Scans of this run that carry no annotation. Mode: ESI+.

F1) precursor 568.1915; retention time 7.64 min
# > 10 %
147.065, 167.054, 181.074, 190.999, 207.033, 209.015, 223.064, 224.063, 225.040, 227.041, 237.079, 238.075, 239.076, 265.018, 266.998, 267.996, 268.974, 281.048, 282.055, 282.993, 283.027, 285.004, 297.080, 299.061, 300.058, 345.969, 355.068, 356.068, 357.067, 371.101, 372.098, 373.089, 415.042, 416.047, 445.126, 503.075

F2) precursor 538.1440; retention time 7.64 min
# > 10 %
147.065, 167.056, 190.995, 207.031, 208.034, 223.062, 224.063, 225.041, 226.041, 248.988, 281.055, 281.298, 282.278, 283.031, 283.281, 297.084, 299.061, 299.311, 300.061, 371.095, 503.110
# ≤ 10 %
147.045, 149.068, 209.014, 266.022, 281.023, 283.069, 299.003, 301.059, 344.971, 355.067, 359.040, 400.988, 415.042, 419.002, 431.077

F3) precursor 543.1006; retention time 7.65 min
# > 10 %
543.100
# ≤ 10 %
147.063, 149.044, 151.011, 151.043, 170.107, 212.989, 221.076, 223.065, 225.064, 226.060, 227.049, 249.912, 267.997, 282.036, 299.059, 299.086, 300.060, 300.094, 301.062, 314.931, 359.086, 360.025, 361.024, 374.720, 374.815, 375.102, 384.178, 404.772, 504.292, 507.110, 525.137, 540.225, 541.112, 541.194, 541.345

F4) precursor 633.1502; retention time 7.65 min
# > 10 %
633.149
# ≤ 10 %
115.962, 133.971, 196.114, 196.864, 209.963, 211.024, 223.033, 268.997, 272.920, 287.004, 290.923, 300.071, 300.928, 301.041, 342.017, 358.063, 373.099, 375.085, 393.262, 411.770, 420.988, 431.126, 448.099, 506.112, 534.125, 567.772, 573.198, 575.148, 606.003, 615.352, 626.432, 630.156, 631.158, 631.200, 631.239

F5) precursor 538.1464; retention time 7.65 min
# > 10 %
168.854, 198.960, 207.033, 208.036, 209.009, 223.058, 224.064, 225.040, 281.050, 281.292, 282.280, 283.278, 285.009, 297.081, 299.059, 299.307, 300.054, 327.318, 344.957, 345.035, 355.065, 359.023, 415.033, 505.115
# ≤ 10 %
139.130, 149.041, 178.966, 241.108, 282.058, 284.275, 292.197, 330.793, 356.058, 371.113, 379.711, 503.132

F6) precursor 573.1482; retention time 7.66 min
# > 10 %
225.040, 238.086, 239.074, 266.886, 301.054, 359.098, 528.831, 571.202, 571.263, 573.153
# ≤ 10 %
87.046, 133.011, 168.059, 178.086, 184.888, 229.916, 237.080, 253.901, 269.993, 285.018, 309.835, 326.969, 357.078, 373.098, 400.992, 410.130, 414.971, 415.146, 422.879, 444.132, 452.923, 475.249, 538.017, 570.103, 570.187, 570.217

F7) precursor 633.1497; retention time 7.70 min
# > 10 %
633.150
# ≤ 10 %
113.095, 131.048, 137.037, 173.008, 187.087, 207.030, 223.068, 224.038, 228.043, 251.014, 257.051, 259.180, 267.995, 278.092, 282.056, 287.866, 297.084, 299.059, 353.262, 355.069, 357.063, 359.025, 373.093, 417.378, 433.081, 448.715, 481.951, 506.093, 550.647, 588.113, 591.955, 596.928, 630.138, 630.209, 631.189

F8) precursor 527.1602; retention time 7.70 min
# > 10 %
527.159
# ≤ 10 %
90.976, 181.986, 184.890, 203.182, 208.918, 224.202, 224.974, 226.044, 227.037, 229.046, 236.149, 257.136, 267.017, 281.080, 282.037, 287.012, 300.055, 301.053, 357.077, 357.853, 380.971, 387.722, 400.816, 412.946, 413.809, 439.092, 467.110, 474.108, 513.239, 524.185, 525.195

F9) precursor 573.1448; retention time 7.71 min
# > 10 %
571.188, 573.149
# ≤ 10 %
80.945, 83.087, 110.068, 194.979, 200.846, 207.034, 224.064, 225.041, 227.046, 228.024, 237.077, 279.922, 281.039, 287.122, 290.845, 299.062, 300.070, 301.055, 313.101, 322.802, 344.983, 354.138, 356.061, 357.055, 359.044, 361.043, 364.023, 433.001, 516.992, 519.097, 559.499, 569.403, 571.121, 571.422

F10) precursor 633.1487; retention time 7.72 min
# > 10 %
633.151
# ≤ 10 %
80.928, 80.947, 109.100, 147.011, 151.015, 151.043, 162.013, 178.899, 207.126, 214.057, 217.014, 225.038, 225.060, 244.837, 248.977, 282.044, 286.014, 300.056, 303.048, 314.858, 345.029, 345.866, 346.979, 355.087, 357.074, 372.102, 373.102, 415.015, 415.049, 464.675, 476.003, 521.944, 629.155, 631.156, 631.220

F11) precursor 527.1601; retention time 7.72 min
# > 10 %
361.030, 525.212, 527.158
# ≤ 10 %
91.050, 138.063, 151.011, 177.993, 179.002, 184.892, 225.040, 227.029, 229.982, 230.934, 245.118, 268.001, 288.006, 297.094, 300.058, 317.108, 330.709, 336.916, 342.775, 344.973, 358.073, 360.052, 375.071, 381.810, 415.070, 419.731, 427.779, 450.855, 474.065, 486.033, 524.180, 524.429, 525.577

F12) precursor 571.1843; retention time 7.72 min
# > 10 %
431.086, 571.187
# ≤ 10 %
75.045, 80.948, 147.065, 150.052, 155.141, 168.054, 207.030, 210.004, 210.151, 225.052, 227.043, 233.133, 263.144, 284.804, 285.005, 299.060, 311.096, 324.989, 345.985, 358.051, 359.041, 360.029, 361.029, 371.099, 375.231, 384.774, 423.021, 431.040, 432.083, 433.823, 446.704, 492.029, 503.040, 555.512

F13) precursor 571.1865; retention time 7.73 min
# > 10 %
431.084, 571.185
# ≤ 10 %
147.066, 149.046, 150.046, 186.062, 197.078, 215.999, 223.071, 225.039, 225.066, 237.081, 283.045, 289.899, 297.082, 299.065, 303.025, 342.019, 342.669, 343.012, 345.980, 355.075, 356.084, 359.045, 360.006, 360.036, 361.032, 361.093, 362.027, 371.079, 373.119, 432.091, 450.104, 503.974, 528.840, 555.444

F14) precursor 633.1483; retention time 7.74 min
# > 10 %
631.197, 633.148
# ≤ 10 %
80.947, 135.067, 162.907, 169.036, 173.982, 174.987, 184.885, 190.900, 196.028, 215.092, 216.015, 225.037, 240.015, 279.973, 284.043, 284.816, 285.017, 295.892, 301.066, 346.962, 357.077, 363.020, 371.112, 373.095, 384.956, 414.799, 419.108, 491.286, 527.369, 617.162, 624.136, 630.154, 630.216, 631.156

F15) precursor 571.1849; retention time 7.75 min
# > 10 %
431.088, 571.186
# ≤ 10 %
95.059, 109.096, 115.960, 135.059, 147.082, 169.052, 179.217, 184.861, 184.894, 226.043, 227.041, 228.041, 237.082, 258.819, 268.977, 287.006, 299.061, 300.066, 301.045, 313.101, 327.973, 342.770, 344.015, 357.058, 361.027, 362.028, 372.100, 395.752, 429.005, 429.095, 430.088, 435.085, 512.120, 524.912

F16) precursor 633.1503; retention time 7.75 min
# > 10 %
631.149, 633.148
# ≤ 10 %
75.048, 117.952, 209.013, 214.987, 223.064, 224.057, 225.053, 226.041, 231.035, 266.996, 270.979, 283.049, 285.008, 293.138, 299.065, 301.054, 343.020, 355.053, 357.063, 358.061, 361.007, 365.697, 367.120, 397.099, 402.949, 422.954, 444.675, 447.126, 468.960, 494.024, 541.993, 605.995, 629.723

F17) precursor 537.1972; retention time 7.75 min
# > 10 %
207.041, 223.061, 224.067, 225.042, 282.281, 283.287, 285.015, 299.064, 299.304, 355.075, 537.196
# ≤ 10 %
127.102, 148.005, 171.971, 246.094, 255.026, 256.262, 271.039, 281.094, 281.265, 284.030, 290.029, 300.062, 300.314, 326.982, 328.085, 344.988, 359.029, 371.110, 373.092, 385.742, 400.948, 406.685, 412.076, 438.200, 535.160

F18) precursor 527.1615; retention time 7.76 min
# > 10 %
224.063, 524.137, 525.139, 527.163
# ≤ 10 %
80.953, 149.046, 168.026, 185.888, 190.901, 215.997, 226.038, 227.038, 255.079, 291.259, 300.069, 345.968, 346.937, 354.741, 355.075, 360.094, 365.879, 372.250, 378.118, 380.716, 400.993, 402.964, 404.962, 418.989, 421.992, 430.083, 478.922, 481.532, 510.937, 524.190, 525.190, 525.272

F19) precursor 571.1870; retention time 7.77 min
# > 10 %
162.911, 299.064, 359.034, 571.187
# ≤ 10 %
80.931, 87.044, 136.024, 149.048, 153.073, 167.053, 168.060, 184.889, 207.020, 216.013, 225.043, 237.079, 255.088, 265.156, 268.023, 284.290, 285.805, 297.081, 298.099, 301.059, 324.804, 352.965, 360.999, 420.003, 422.041, 429.086, 430.074, 483.059, 503.096, 509.241, 569.183, 569.545

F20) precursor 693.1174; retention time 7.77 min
# > 10 %
693.117
# ≤ 10 %
109.076, 140.074, 149.043, 151.041, 152.964, 163.124, 164.907, 175.050, 222.073, 224.064, 225.045, 243.838, 266.996, 285.015, 287.015, 303.831, 318.993, 326.966, 344.747, 357.078, 358.067, 361.045, 417.034, 429.073, 491.057, 506.993, 634.163, 640.082, 648.797, 655.117, 656.102, 678.412, 689.337, 690.226, 691.189

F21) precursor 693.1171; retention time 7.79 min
# > 10 %
693.117
# ≤ 10 %
80.947, 130.052, 167.058, 223.064, 225.046, 227.042, 281.050, 297.081, 298.082, 299.064, 328.970, 345.979, 346.972, 355.064, 356.086, 357.077, 358.058, 359.044, 372.098, 415.048, 417.032, 418.992, 431.091, 433.068, 476.001, 477.002, 505.089, 506.083, 507.081, 606.965, 639.089, 655.147, 657.136, 690.228, 691.172

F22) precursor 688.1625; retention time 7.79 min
# > 10 %
149.045, 150.047, 190.898, 207.032, 223.066, 225.039, 227.039, 237.081, 239.094, 267.008, 281.053, 282.051, 285.009, 297.083, 299.059, 344.977, 346.981, 355.073, 356.071, 357.057, 359.029, 415.038, 416.040, 417.033, 418.995, 431.064, 462.960, 476.008, 489.055, 491.049, 505.086, 506.120, 637.093, 639.075, 653.121, 686.283

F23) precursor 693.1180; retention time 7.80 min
# > 10 %
693.117
# ≤ 10 %
208.029, 223.068, 224.073, 225.019, 225.047, 227.053, 299.071, 300.062, 301.063, 328.957, 344.968, 345.975, 357.055, 358.054, 359.027, 361.024, 386.934, 400.986, 401.986, 417.031, 430.082, 433.068, 476.006, 490.067, 491.056, 541.807, 551.022, 640.089, 655.132, 684.680, 690.222, 691.119, 691.177, 691.257, 691.329

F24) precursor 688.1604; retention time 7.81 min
# > 10 %
149.044, 167.053, 191.001, 207.035, 209.014, 223.067, 225.043, 227.023, 237.077, 239.095, 256.109, 283.035, 286.014, 299.060, 300.065, 326.968, 344.992, 355.072, 357.051, 371.098, 372.099, 400.980, 415.033, 418.989, 420.987, 430.089, 461.949, 489.039, 491.050, 505.085, 506.082, 563.078, 637.097, 638.089, 654.133, 685.239

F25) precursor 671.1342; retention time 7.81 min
# > 10 %
75.045, 149.043, 167.055, 191.004, 223.060, 225.041, 227.020, 265.022, 266.999, 269.973, 281.053, 285.009, 297.085, 299.058, 300.065, 324.995, 344.966, 355.069, 356.076, 359.024, 360.020, 371.097, 400.980, 401.990, 415.040, 418.994, 419.990, 445.406, 489.057, 490.053, 491.059, 505.083, 549.021, 637.097, 668.130, 669.115

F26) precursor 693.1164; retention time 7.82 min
# > 10 %
693.116
# ≤ 10 %
223.065, 225.049, 299.060, 373.101, 415.036, 417.034, 419.987, 478.002, 489.052, 490.054, 491.057, 507.084, 551.024, 639.095, 640.091, 655.135, 690.220, 691.194

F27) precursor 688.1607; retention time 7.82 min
# > 10 %
147.065, 149.045, 167.054, 209.008, 223.059, 225.042, 239.097, 266.993, 281.046, 281.336, 285.013, 297.081, 299.064, 326.965, 344.980, 345.979, 348.801, 359.031, 360.031, 371.087, 372.108, 373.089, 400.972, 402.975, 415.032, 416.049, 418.998, 420.987, 431.066, 476.999, 489.054, 505.093, 507.077, 522.941, 637.098, 685.266

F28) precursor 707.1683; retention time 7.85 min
# > 10 %
707.169
# ≤ 10 %
149.044, 207.030, 208.034, 209.017, 222.088, 223.061, 224.076, 225.042, 225.067, 226.039, 227.043, 266.994, 281.053, 282.071, 284.047, 297.076, 299.050, 301.065, 355.071, 356.066, 357.065, 359.033, 361.031, 371.099, 372.105, 373.098, 374.107, 430.083, 431.087, 664.154, 703.146, 703.195, 704.195, 704.261, 705.187

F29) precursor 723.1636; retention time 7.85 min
# > 10 %
157.107, 225.043, 238.085, 281.060, 284.161, 358.068, 359.012, 384.736, 385.702, 400.984, 420.947, 429.075, 623.128, 630.063, 679.017, 679.241, 688.179, 696.967, 701.928, 720.242, 721.203, 721.472, 723.162
# ≤ 10 %
173.986, 207.033, 215.098, 286.812, 300.061, 306.949, 375.081, 414.859, 499.831, 570.620, 658.555, 664.433, 706.370

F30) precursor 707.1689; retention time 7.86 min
# > 10 %
707.169
# ≤ 10 %
149.045, 167.054, 207.032, 223.063, 224.063, 225.043, 226.043, 227.043, 266.996, 281.050, 285.010, 286.007, 287.007, 297.080, 298.083, 299.063, 300.063, 301.059, 355.068, 356.068, 357.065, 359.028, 360.031, 361.027, 371.099, 372.104, 373.099, 374.097, 429.091, 430.088, 431.080, 445.116, 447.116, 448.113

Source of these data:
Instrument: maXis
Study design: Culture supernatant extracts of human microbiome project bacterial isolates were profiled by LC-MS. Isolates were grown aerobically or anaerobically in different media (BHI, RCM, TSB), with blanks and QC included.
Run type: blank
Method: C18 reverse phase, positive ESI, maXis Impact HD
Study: HMP cultures full set
